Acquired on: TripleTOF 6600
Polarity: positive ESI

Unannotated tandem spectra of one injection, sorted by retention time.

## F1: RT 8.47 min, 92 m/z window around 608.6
strong (>30%): 631.344 500.246 318.178
medium (5-30%): 632.344 314.168 185.126 472.249 447.219 301.151 653.319 263.135 159.089 501.252 298.117 636.330 633.352 613.330 429.207 316.122 157.131
weak (<5%): 635.328 455.225

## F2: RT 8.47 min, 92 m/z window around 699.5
strong (>30%): 493.189 187.142
medium (5-30%): 494.192 1144.508 328.110 844.472 687.805 215.135 930.373 688.305 826.460 1145.510 316.184 298.173 698.402 213.083 567.305 166.083 679.818 931.380 1043.460 411.255

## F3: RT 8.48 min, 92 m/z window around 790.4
strong (>30%): 129.098 1078.549 714.684 292.126 659.682 166.082 330.163 205.095 637.668 120.077 312.153 1144.566 624.575 781.345 493.186 686.671 610.643 715.201 800.388 881.384 1186.561 932.466

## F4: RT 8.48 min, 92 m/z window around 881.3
strong (>30%): 263.135 826.459 877.497
medium (5-30%): 808.462 844.467 567.300 493.191 316.190 713.367 411.256 264.136 714.382 731.384 680.389 695.381 499.247 782.638 215.136 795.628 845.484 298.170 698.396

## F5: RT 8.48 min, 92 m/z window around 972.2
strong (>30%): 279.131 986.476 1006.510 981.448 947.406 820.247 805.551 619.343 865.321 1072.494 745.616 602.317 784.588 766.510 909.443 1022.389 822.004 887.403 735.005 980.490 862.336 780.568

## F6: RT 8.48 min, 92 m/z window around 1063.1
strong (>30%): 977.461 907.521 941.408 956.949 799.574 1043.501 1022.517 838.475 962.467 653.316 844.500 922.449 880.438 795.382 853.534 1028.496 826.152 910.408 726.361 890.483 869.426 870.430

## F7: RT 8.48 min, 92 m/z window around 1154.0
strong (>30%): 1144.510 1145.517 915.519 1178.615 845.523 698.388 930.436 961.463 713.384 1197.480 1159.615 1110.337 1155.639 981.459 974.013 867.975 865.519 848.425 1027.942 1015.473 990.362 979.427

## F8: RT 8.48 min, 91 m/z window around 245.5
strong (>30%): 223.062 279.156 182.959 149.021 223.986 217.106 205.083 281.049 207.030 269.956 239.087
medium (5-30%): 271.953 201.005 141.956 273.166 214.912 230.887 267.060 215.125 267.171 271.183 258.883

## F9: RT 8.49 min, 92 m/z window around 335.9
strong (>30%): 281.049 316.176 318.173 297.079 301.138 185.126
medium (5-30%): 316.676 282.050 335.146 298.081 314.167 318.672 157.131 132.100 313.901 293.171 299.059 283.045 146.058 308.085 299.075 272.878

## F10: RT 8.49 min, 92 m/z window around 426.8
strong (>30%): 458.874 459.210 187.142 464.196 580.738
medium (5-30%): 459.546 464.533 453.544 454.211 581.241 120.079 453.880 215.136 454.542 464.869 166.084 463.866 605.263 471.520 459.879 637.286 328.111

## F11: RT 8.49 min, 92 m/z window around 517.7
strong (>30%): 441.800 445.793 493.188 442.801 371.790 449.789
medium (5-30%): 443.798 446.793 482.824 459.807 447.790 486.820 187.140 439.806 494.203 463.803 504.261 404.788 413.803 328.113 461.806 120.078

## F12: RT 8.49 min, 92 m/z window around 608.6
strong (>30%): 631.341 632.343 500.248 318.177
medium (5-30%): 314.167 185.126 653.324 472.253 621.247 501.251 301.153 603.232 635.339 263.135 159.090 633.347 429.209 157.130 447.216 319.179 298.117
weak (<5%): 613.327

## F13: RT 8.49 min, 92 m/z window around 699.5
strong (>30%): 493.189
medium (5-30%): 187.142 494.191 687.803 1144.506 844.472 328.110 215.136 688.305 930.373 826.461 1145.510 679.819 316.182 698.404 298.172 845.475 213.083 621.247 680.329 411.256 567.307

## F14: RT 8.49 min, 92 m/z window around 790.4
strong (>30%): 493.185 821.363
medium (5-30%): 826.466 136.072 129.099 1177.604 494.188 1045.566 809.455 120.078 808.457 822.357 715.682 1108.528 1178.610 684.686 673.687 205.092 827.470 695.365 697.692 1173.394

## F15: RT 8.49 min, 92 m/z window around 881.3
strong (>30%): 826.459 844.471 713.373 808.454 493.188 695.365 908.396 698.404 827.458 567.318 845.473 680.387 809.446 585.323 316.182 714.382
medium (5-30%): 411.256 263.136 696.362 298.172 612.329 416.207

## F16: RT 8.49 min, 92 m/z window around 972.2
strong (>30%): 750.576 951.501 752.574 1007.512 1013.407 279.130 1006.518 746.106 950.383 636.249 942.403 654.726 187.140 814.574 1104.479 865.057 877.402 702.314 762.380 934.357 657.716 882.355

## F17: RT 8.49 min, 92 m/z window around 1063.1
strong (>30%): 922.492 1050.489 902.355 1078.548 1028.503 493.185 329.186 908.259 873.485 888.548 883.494 1029.509 1027.578 949.201 799.774 437.247 927.520 567.305 867.070 850.446 844.494 838.064

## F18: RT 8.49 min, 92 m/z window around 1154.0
strong (>30%): 1145.511 1144.493 844.469 1144.536 698.411 585.324 1171.582 1121.529 699.401 630.339 316.187 680.390 953.162 1176.090 1170.464 1064.513 1156.622 991.962 985.475 456.175
medium (5-30%): 957.443 983.266

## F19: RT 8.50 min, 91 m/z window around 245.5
strong (>30%): 223.060 182.958 223.985 281.049 279.155 149.020 207.028 267.059 205.081 217.104 141.956 239.085 246.858 214.914 230.889
medium (5-30%): 190.935 137.964 208.943 154.999 215.123 269.954 201.007

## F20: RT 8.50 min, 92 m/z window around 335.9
strong (>30%): 281.049 297.080 301.138 318.174 316.174 282.049
medium (5-30%): 299.074 283.047 298.081 313.905 318.670 308.089 157.130 185.126 314.169 272.876 258.862 132.100 355.069 316.679 146.057 335.145

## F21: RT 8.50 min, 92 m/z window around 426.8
strong (>30%): 458.875 459.211 187.142 580.736 464.198
medium (5-30%): 454.212 459.544 453.549 464.533 581.242 453.880 120.079 215.136 464.864 454.549 463.864 166.084 637.281 446.224 581.742 572.747 588.729

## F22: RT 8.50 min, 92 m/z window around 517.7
strong (>30%): 493.190 445.793 441.796
medium (5-30%): 494.194 442.798 328.113 371.792 443.796 213.085 187.141 449.787 446.791 482.823 476.847 459.809 486.816 439.804 447.798
weak (<5%): 463.803 495.193 120.078 185.090

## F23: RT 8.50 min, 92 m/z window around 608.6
strong (>30%): 631.342
medium (5-30%): 500.244 621.244 314.169 318.179 603.236 632.338 185.124 653.318 580.743 604.230 622.249 301.149 187.143 633.340 447.213 263.135 439.143 373.130 472.255 501.251 355.062

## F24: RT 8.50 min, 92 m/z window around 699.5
strong (>30%): 493.191
medium (5-30%): 187.142 494.194 844.472 687.807 1144.510 328.111 215.136 826.465 930.377 688.309 698.406 679.822 1145.511 316.184 845.479 680.332 213.084 298.173 166.083 411.257 621.249

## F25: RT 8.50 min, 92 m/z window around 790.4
strong (>30%): 493.189 136.072 636.260 821.354
medium (5-30%): 1044.413 205.094 177.099 619.237 1079.520 484.239 494.191 689.212 300.115 368.155 1043.909 1078.549 826.460 637.262 822.363 413.203 657.730 827.464

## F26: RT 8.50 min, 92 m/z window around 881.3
strong (>30%): 826.461 713.381 844.474 493.187 298.172 808.454 316.185 567.307 680.394 827.464 215.136 698.400 695.371 585.321 845.478 411.257
medium (5-30%): 187.142 612.334 908.398 809.447 714.376 699.412

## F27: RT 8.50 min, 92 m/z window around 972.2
strong (>30%): 951.504 952.510 668.248 930.383 677.274 1101.487 654.729 931.382 1008.514 669.773 636.256 655.770 699.306 801.608 795.086 643.723 652.220 1006.508 1013.434 610.253 136.074 868.454

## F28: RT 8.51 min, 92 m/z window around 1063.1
strong (>30%): 805.501 1069.500 860.507 493.189 1028.489 1029.496 1086.495 657.726 962.510 982.477 1068.522 856.569 1044.469 958.458 494.190 891.439 880.522 939.380 680.392 1035.535 706.770 885.531

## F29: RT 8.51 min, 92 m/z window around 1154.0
strong (>30%): 1144.505 1145.514 1171.582 1169.417 826.460 844.469 585.316 698.404
medium (5-30%): 680.394 963.551 1013.884 1057.215 1170.447 456.171 1045.473 1173.668 1155.618 1050.421 845.475 1177.583 713.382 1145.553

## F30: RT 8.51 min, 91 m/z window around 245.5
strong (>30%): 223.061 182.959 223.985 279.155 149.022 281.049 207.030 217.104 267.062 205.083 141.956 239.089 190.933 137.961 246.858 230.888
medium (5-30%): 208.941 214.914 224.063 224.125 273.166 219.895
